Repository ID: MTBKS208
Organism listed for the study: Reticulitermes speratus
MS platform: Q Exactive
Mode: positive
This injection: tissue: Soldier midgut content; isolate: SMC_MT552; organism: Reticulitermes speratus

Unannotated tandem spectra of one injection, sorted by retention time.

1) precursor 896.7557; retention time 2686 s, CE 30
665.5945/948
538.1696/877
284.7029/761
271.1292/713
121.1011/695
109.1016/1000

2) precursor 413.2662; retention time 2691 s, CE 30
332.9010/103
311.0605/429
287.0254/167
269.0137/1000
251.0034/904
229.2474/91
226.9677/426
211.8375/89
208.9550/91
201.9234/99
199.0742/82
195.1396/92
183.9109/122
168.0414/95

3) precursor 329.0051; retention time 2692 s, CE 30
184.9704/136
176.9899/52
174.9922/81
159.0424/65
98.9849/1000

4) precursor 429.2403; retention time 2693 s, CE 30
424.4993/503
338.2392/435
327.0774/1000
125.0204/466
60.9490/371

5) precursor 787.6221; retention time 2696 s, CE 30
424.2806/685
221.8981/718
184.0737/1000
75.9846/485

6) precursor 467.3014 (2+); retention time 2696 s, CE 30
643.1921/61
221.1379/66
177.1122/284
155.0990/96
133.0865/762
124.0804/59
107.0710/57
102.0679/114
95.9693/61
91.5937/360
89.0605/1000
87.0449/122
80.0553/123
73.0292/73

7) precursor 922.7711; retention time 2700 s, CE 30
870.6646/560
526.9932/563
486.7622/545
394.1022/528
280.9081/469
109.1019/1000
97.1018/507
95.0860/753
89.9128/550
81.0703/814
69.0703/464
67.0551/600

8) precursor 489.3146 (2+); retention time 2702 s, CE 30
428.8338/68
344.5983/65
274.8935/64
177.1116/287
149.1176/83
133.0864/708
124.0810/148
102.1697/61
102.0678/67
91.5942/117
90.7041/64
90.0639/73
89.0606/1000
87.0447/75

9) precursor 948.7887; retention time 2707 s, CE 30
585.7329/694
335.3058/573
121.1011/486
109.1020/769
95.0861/751
83.0863/659
81.0708/1000
67.0549/826

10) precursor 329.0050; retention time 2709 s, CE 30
184.9697/135
174.9924/86
159.0424/75
98.9848/1000

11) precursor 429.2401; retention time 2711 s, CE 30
338.9555/259
248.4674/243
95.9461/251
93.8176/238
91.5931/1000
84.2546/225
61.5832/183
61.0554/217
60.6566/192
59.6248/183
56.7184/161
56.6261/201

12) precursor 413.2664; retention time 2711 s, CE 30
413.2650/132
387.7411/77
311.0603/386
269.0144/1000
251.0032/748
226.9673/263
210.9718/119
208.9570/148
183.9123/104

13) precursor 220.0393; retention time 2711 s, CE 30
205.1586/738
203.1444/455
203.0239/396
190.1285/417
178.9995/509
167.1592/429
150.1509/422
136.9538/636
118.9429/733
101.0604/623
99.0445/446
90.9777/1000
89.0839/400
59.0502/470

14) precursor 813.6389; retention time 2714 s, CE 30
793.9936/694
676.9401/568
249.3397/573
234.2736/591
202.6485/750
91.8439/495
91.5957/927
91.5898/1000
79.8120/500
64.5027/453

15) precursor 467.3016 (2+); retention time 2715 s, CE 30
640.3569/62
221.1397/72
180.2711/56
177.1126/308
133.0864/752
131.0710/74
124.0810/78
102.0682/141
91.5954/76
91.5905/80
89.0605/1000
87.0443/119
80.0554/73
73.0291/109

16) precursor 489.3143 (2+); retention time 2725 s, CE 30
658.3084/80
558.5052/86
467.6686/104
327.2520/102
255.3979/83
177.1125/306
168.6714/77
133.0861/761
102.0681/121
91.5946/250
89.0605/1000
87.0447/150
80.0552/97
73.0289/88

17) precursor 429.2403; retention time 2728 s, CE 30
357.4305/327
327.0783/1000
121.8550/280
105.1026/292
71.0127/264
67.9894/296

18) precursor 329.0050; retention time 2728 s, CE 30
184.9695/174
174.9929/90
159.0422/82
98.9848/1000

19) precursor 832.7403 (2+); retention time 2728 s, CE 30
1442.5305/248
1356.6279/215
751.2010/202
716.3771/217
602.5239/213
601.5226/573
535.4733/1000
534.4641/411
533.4563/922
355.0706/276
299.0625/323
263.2361/207
225.0434/208
123.1167/301

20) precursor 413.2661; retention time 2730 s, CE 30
321.3626/75
319.2708/73
311.0613/429
287.0240/91
269.0139/1000
251.0036/688
246.0146/61
226.9671/298
210.9731/104
208.9563/77
111.1224/63
90.9779/62

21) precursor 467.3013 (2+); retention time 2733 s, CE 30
728.5251/63
376.7584/63
221.1396/94
177.1126/204
155.0997/107
136.4303/65
133.0863/737
124.0810/91
102.0681/143
91.5938/189
89.0604/1000
87.0444/103
80.0552/92
73.0295/69

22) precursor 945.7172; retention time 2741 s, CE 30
473.4536/1000
135.9962/879
128.1042/896
115.8417/759

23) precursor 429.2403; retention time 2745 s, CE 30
327.0788/1000
250.0190/433
226.8694/365
138.0629/364
50.0500/285

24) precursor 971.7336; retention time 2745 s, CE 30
876.1326/1000
646.3364/988
120.0120/794
84.9492/681
78.8812/802

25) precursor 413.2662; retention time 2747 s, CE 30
311.0609/278
301.1434/83
287.0217/80
269.0141/1000
268.0055/64
251.0037/695
226.9672/251
208.9565/113
192.9621/74
174.8801/58
153.8896/65
152.8385/56
76.9696/51

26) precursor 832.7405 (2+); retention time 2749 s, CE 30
1055.6008/637
898.7453/483
799.0309/395
627.7945/436
603.5355/953
589.5208/620
583.6292/433
582.5165/394
573.4819/456
533.4564/1000
355.0705/603
339.2914/408
330.7135/366
299.0657/436

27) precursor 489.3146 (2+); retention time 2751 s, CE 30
389.9064/90
327.2524/142
260.3483/88
177.1129/360
146.0938/130
145.9584/103
133.0861/762
124.0811/189
117.9809/108
102.1381/84
91.5939/381
89.0605/1000
73.0291/177

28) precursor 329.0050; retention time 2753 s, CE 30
227.0172/47
184.9695/166
176.9895/40
174.9927/89
159.0425/79
98.9848/1000

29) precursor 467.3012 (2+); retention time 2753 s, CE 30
922.0629/80
183.7907/73
177.1131/333
133.0864/935
124.0812/148
112.8965/105
107.0718/97
102.0685/123
91.5915/268
89.0606/1000
88.4432/77
87.0448/139
80.0555/156
73.0293/150

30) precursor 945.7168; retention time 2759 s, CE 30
487.5040/890
337.8930/771
327.2468/1000
295.2007/870
234.2786/705
108.9475/685
76.9255/627

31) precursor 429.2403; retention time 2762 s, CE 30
396.3458/429
386.8146/458
327.0774/1000
66.9081/337

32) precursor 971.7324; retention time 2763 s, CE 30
701.0827/180
262.4361/151
164.3442/166
151.3430/159
137.3810/154
124.6984/152
91.5908/1000
70.3925/137
67.9232/173

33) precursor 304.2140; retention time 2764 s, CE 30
199.1697/70
112.1207/84
111.1174/1000
69.0707/288

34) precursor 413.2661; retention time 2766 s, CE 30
413.2630/83
311.0608/477
275.2345/68
269.0141/1000
251.0029/776
226.9671/298
210.9721/69
208.9570/83
192.9633/75
189.0164/77
181.1617/61
101.1347/54
82.8913/65
74.9060/57

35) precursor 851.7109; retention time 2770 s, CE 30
851.7067/1000
795.0692/400
549.4831/428
495.4366/383
353.1295/405
198.9722/327
198.8540/365
69.0705/330

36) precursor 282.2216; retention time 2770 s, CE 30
282.2222/1000
255.8790/41
225.0438/70
213.7808/46
180.0168/60
99.1174/39
83.0866/42
79.0723/40

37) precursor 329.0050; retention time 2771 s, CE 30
184.9696/166
176.9896/53
174.9930/79
159.0421/82
98.9848/1000

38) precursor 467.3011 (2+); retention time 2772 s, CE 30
564.4936/76
224.4577/67
177.1127/281
166.4289/77
155.0996/91
149.1179/123
133.0864/729
102.0680/72
91.5929/516
89.0605/1000
87.0445/142
80.0554/123
73.0656/70
73.0292/104

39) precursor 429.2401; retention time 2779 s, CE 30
327.0785/1000
262.7495/476
181.0758/364
75.0352/314
70.1005/286
52.9212/282

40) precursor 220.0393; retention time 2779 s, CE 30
205.1600/895
159.1163/547
135.8725/459
113.0600/493
103.0394/1000
90.9773/765
71.0497/545
58.0179/460

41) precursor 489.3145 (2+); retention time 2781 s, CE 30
542.2246/104
327.2550/131
251.9028/117
201.7782/95
177.1123/275
167.0552/116
133.0863/984
124.0811/179
102.0678/102
91.5954/306
91.4296/97
89.0606/1000
87.0447/167
73.0291/132

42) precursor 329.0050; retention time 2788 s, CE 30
184.9695/152
174.9924/101
159.0422/60
98.9848/1000

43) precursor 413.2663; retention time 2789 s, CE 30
411.2391/56
311.0614/324
287.0253/133
276.9371/54
269.0139/1000
251.0034/705
226.9668/248
215.2613/55
210.9734/78
208.9573/56
201.9232/78
183.9153/63
123.0229/47
117.1195/47

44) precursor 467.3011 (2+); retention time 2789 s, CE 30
546.9829/70
377.3322/71
295.0510/72
177.1127/262
149.1174/89
146.0942/101
133.0863/718
102.0684/184
93.5005/71
91.5946/218
89.0607/1000
87.0450/155
80.0554/115
73.0293/111

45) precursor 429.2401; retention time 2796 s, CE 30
327.0782/1000
304.9099/705
112.8962/672
83.0854/750

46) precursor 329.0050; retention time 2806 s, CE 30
227.0176/77
184.9696/235
176.9904/58
174.9929/86
159.0421/103
98.9848/1000

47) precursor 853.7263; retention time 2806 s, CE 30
853.7211/1000
549.4920/710
222.8179/389
116.0576/328

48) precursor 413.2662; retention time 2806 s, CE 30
413.2655/149
317.0291/78
311.0608/379
287.9936/70
269.0141/1000
253.0201/95
251.0039/798
226.9672/357
210.9721/124
208.9570/105
204.2356/69
201.9241/77
192.9617/91
186.9356/69

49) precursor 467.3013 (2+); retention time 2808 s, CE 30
784.1924/83
766.0759/76
690.3478/78
563.8774/77
528.3413/69
321.3725/64
303.9743/71
177.1127/230
133.0862/731
91.5930/152
90.0641/62
89.0606/1000
87.0447/128
73.0291/83

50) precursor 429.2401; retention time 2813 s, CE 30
407.0930/601
327.0787/1000
107.9218/553
52.9936/420

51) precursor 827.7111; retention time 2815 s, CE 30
827.7065/1000
514.0386/255
424.6627/241
225.7708/239
189.0696/209
110.0035/207
83.0867/281

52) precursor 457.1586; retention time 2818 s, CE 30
457.1590/1000
453.3769/112
298.0765/109
66.0628/109

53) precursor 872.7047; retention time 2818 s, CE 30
513.1958/997
249.1673/1000
98.0217/742
96.9106/905
80.0895/736

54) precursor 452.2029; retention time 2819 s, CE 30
273.8118/141
252.2640/134
251.1548/124
221.9484/146
155.0705/127
152.0149/134
132.0447/224
93.0555/1000
77.9007/113
75.0449/387
57.0344/174

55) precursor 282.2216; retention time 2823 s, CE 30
282.2216/1000
225.0420/68
69.0708/52
62.9631/38
55.0635/42

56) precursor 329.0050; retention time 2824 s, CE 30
227.0170/63
184.9700/226
176.9895/47
174.9925/90
159.0423/72
98.9849/1000

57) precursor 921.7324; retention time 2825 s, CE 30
478.6846/892
470.3491/1000
209.9872/805
184.0348/921
121.9790/949

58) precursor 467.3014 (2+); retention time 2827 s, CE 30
911.9539/99
422.6327/77
408.5844/84
221.1384/119
177.1125/284
168.4225/77
149.1178/105
134.0891/97
133.0862/780
102.0684/163
91.5926/302
89.0605/1000
87.0448/145
73.0291/132

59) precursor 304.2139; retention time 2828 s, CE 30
199.1698/59
112.1208/76
111.1175/1000
69.0707/321

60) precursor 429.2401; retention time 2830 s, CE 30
327.0792/1000
306.9197/386
282.8016/421
168.9258/462
103.8699/346
51.0413/319
